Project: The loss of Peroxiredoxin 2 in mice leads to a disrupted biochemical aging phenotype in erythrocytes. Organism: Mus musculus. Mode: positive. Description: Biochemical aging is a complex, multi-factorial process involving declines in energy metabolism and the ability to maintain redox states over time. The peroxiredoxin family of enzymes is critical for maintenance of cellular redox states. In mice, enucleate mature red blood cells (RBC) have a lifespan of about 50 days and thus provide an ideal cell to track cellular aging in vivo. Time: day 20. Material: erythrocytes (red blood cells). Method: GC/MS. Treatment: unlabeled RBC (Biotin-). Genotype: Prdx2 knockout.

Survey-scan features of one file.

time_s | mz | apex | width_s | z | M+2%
927 | 71.6 | 7.0e4 | 2 | - | -
928 | 264.8 | 9.8e4 | 2 | - | -
928 | 328.2 | 8.3e4 | 1 | - | -
928 | 130.7 | 7.8e4 | 4 | - | -
928 | 114.7 | 6.9e4 | 4 | - | -
928 | 197.3 | 6.9e4 | 1 | - | -
928 | 223.1 | 7.2e4 | 1 | - | -
928 | 204.3 | 9.0e4 | 6 | - | -
928 | 295.1 | 8.3e4 | 3 | - | -
929 | 131.1 | 7.3e4 | 2 | - | -
929 | 340.7 | 2.7e5 | 1 | - | -
929 | 205.2 | 2.1e5 | 5 | - | -
929 | 491.1 | 7.3e4 | 1 | - | -
929 | 415.4 | 6.5e4 | 2 | - | -
929 | 175.9 | 6.3e4 | 1 | - | -
929 | 313.1 | 6.8e4 | 3 | - | -
930 | 249.1 | 1.1e5 | 4 | - | -
930 | 219.1 | 8.2e4 | 5 | - | -
930 | 188.8 | 7.7e4 | 1 | - | -
930 | 279.0 | 7.3e4 | 4 | - | -
930 | 195.1 | 8.1e4 | 9 | - | -
931 | 279.8 | 1.1e5 | 6 | - | -
931 | 431.1 | 9.1e4 | 2 | - | -
931 | 269.1 | 8.8e4 | 2 | - | -
931 | 96.4 | 1.7e5 | 1 | - | -
931 | 238.9 | 1.2e5 | 1 | - | -
931 | 399.1 | 6.3e4 | 3 | - | -
931 | 163.1 | 9.0e4 | 2 | - | -
932 | 339.9 | 8.6e4 | 2 | - | -
932 | 77.3 | 6.6e4 | 5 | - | -
932 | 326.0 | 1.2e5 | 2 | - | -
932 | 203.2 | 9.9e4 | 2 | - | -
932 | 284.2 | 7.3e4 | 1 | - | -
932 | 197.2 | 1.3e5 | 1 | 1 | -
932 | 354.6 | 8.4e4 | 2 | - | -
932 | 280.3 | 1.6e5 | 2 | - | -
932 | 179.1 | 9.5e4 | 2 | - | -
932 | 401.1 | 8.3e4 | 4 | - | -
932 | 121.1 | 7.4e4 | 1 | - | -
933 | 431.3 | 6.6e4 | 2 | - | -
